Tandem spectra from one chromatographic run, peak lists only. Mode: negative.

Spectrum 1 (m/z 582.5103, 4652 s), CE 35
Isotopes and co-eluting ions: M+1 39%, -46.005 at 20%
508.429(5)  522.292(5)  536.459(100)  546.194(5)

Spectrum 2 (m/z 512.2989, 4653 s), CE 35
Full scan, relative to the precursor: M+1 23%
452.333(100)

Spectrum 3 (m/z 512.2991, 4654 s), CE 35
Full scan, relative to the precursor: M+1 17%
452.383(100)

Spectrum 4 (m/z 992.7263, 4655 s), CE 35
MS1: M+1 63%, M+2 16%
584.167(25)  684.593(43)  697.431(96)  771.626(12)  831.450(25)  876.773(33)  904.272(18)  918.604(16)  923.818(24)  927.684(100)  946.560(77)  972.147(65)  973.942(39)  990.697(19)

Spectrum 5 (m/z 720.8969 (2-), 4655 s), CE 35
255.232(13)  290.154(54)  411.690(9)  520.652(9)  563.241(10)  581.277(81)  622.420(10)  674.540(14)  682.950(10)  702.208(9)  860.528(49)  861.497(15)  1151.567(100)  1152.816(9)

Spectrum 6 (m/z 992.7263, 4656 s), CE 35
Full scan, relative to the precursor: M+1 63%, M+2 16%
654.615(14)  817.965(48)  838.915(9)  888.684(29)  899.491(100)  925.714(16)  933.040(27)  975.362(49)

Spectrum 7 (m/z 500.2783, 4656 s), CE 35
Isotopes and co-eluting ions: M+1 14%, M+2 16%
303.361(100)  464.386(5)

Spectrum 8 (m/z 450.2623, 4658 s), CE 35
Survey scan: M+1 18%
253.290(100)

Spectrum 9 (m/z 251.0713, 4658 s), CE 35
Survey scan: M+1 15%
149.189(8)  160.822(24)  180.121(13)  193.129(10)  194.846(7)  202.922(7)  204.996(13)  207.215(100)  209.056(38)  214.934(93)  223.213(34)  224.048(18)  233.128(39)  233.989(20)

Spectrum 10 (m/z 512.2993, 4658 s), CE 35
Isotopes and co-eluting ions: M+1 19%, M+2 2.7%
452.302(100)

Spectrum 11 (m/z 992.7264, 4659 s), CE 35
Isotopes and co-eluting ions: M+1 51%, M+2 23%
531.137(34)  690.407(49)  778.745(84)  786.641(56)  792.589(30)  812.285(33)  814.044(100)  836.518(90)  930.311(47)  932.360(40)  946.750(43)  948.892(37)  956.438(52)  970.048(76)

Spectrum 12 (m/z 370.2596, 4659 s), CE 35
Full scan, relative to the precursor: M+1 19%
141.179(23)  142.867(20)  154.183(34)  171.213(22)  204.970(17)  233.208(20)  243.109(29)  301.963(17)  312.215(35)  323.161(28)  334.139(19)  351.416(48)  352.332(100)  353.205(36)

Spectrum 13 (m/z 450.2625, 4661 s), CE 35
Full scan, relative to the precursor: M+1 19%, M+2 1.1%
253.236(100)

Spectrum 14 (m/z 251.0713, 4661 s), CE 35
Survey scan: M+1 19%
109.036(10)  148.847(8)  158.139(7)  166.172(8)  205.049(12)  207.093(93)  208.075(35)  209.047(34)  212.942(14)  214.904(100)  221.948(35)  223.183(62)  233.211(41)  235.180(18)

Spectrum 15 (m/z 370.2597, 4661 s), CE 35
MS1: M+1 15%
154.161(15)  186.150(10)  229.102(9)  231.139(9)  295.919(9)  303.145(13)  312.260(11)  313.240(11)  325.058(23)  326.096(50)  334.183(10)  335.060(10)  352.210(100)  353.278(17)

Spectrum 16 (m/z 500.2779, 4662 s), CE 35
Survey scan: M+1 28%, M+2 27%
303.288(100)

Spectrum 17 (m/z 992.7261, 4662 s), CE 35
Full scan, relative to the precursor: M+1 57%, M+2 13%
475.356(8)  607.487(13)  714.324(39)  736.113(60)  860.156(20)  863.080(28)  883.506(33)  933.605(27)  946.406(100)  950.514(23)  968.929(31)

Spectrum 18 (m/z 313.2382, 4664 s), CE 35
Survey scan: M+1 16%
183.141(5)  185.117(74)  215.080(60)  277.237(65)  293.269(5)  295.319(100)

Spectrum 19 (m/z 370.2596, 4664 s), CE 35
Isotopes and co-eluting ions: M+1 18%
154.011(32)  171.173(25)  185.060(4)  199.078(5)  269.256(11)  307.733(21)  312.369(6)  326.375(24)  334.132(38)  337.377(10)  340.832(5)  352.384(100)  353.263(12)

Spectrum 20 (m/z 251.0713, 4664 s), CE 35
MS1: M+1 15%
98.929(5)  132.900(5)  149.144(18)  169.115(10)  182.859(13)  207.195(78)  208.102(34)  209.116(17)  215.007(100)  215.936(6)  221.191(6)  222.180(12)  223.191(33)  232.951(45)

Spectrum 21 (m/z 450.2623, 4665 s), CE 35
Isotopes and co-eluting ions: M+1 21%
253.310(100)  414.205(5)

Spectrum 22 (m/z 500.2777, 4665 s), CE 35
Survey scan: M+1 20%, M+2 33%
303.288(100)  462.189(6)

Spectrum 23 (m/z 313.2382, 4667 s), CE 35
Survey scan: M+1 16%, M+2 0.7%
183.227(8)  185.068(75)  215.103(51)  277.270(68)  293.251(7)  295.241(100)

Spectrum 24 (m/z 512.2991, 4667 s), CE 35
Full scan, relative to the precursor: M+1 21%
452.439(34)  453.311(100)

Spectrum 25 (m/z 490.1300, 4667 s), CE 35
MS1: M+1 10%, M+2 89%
454.214(100)

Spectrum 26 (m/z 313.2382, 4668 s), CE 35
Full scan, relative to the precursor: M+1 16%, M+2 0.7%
183.184(11)  185.084(58)  186.020(18)  213.154(4)  215.071(60)  216.177(19)  277.264(49)  278.347(35)  293.325(5)  295.248(100)  296.354(59)

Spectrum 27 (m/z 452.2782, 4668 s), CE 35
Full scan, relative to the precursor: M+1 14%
227.153(100)  254.293(9)

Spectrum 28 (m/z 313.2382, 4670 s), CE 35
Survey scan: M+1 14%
183.118(17)  185.113(52)  215.116(42)  277.252(55)  293.264(5)  295.248(100)

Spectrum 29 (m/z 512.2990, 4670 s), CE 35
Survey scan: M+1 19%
452.413(29)  453.389(100)

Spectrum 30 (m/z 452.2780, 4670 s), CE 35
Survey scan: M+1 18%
227.242(100)  254.260(7)  255.210(5)

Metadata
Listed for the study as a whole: food metagenome, blank sample
Instrument: LTQ-FT (Thermo Fisher Scientific)
This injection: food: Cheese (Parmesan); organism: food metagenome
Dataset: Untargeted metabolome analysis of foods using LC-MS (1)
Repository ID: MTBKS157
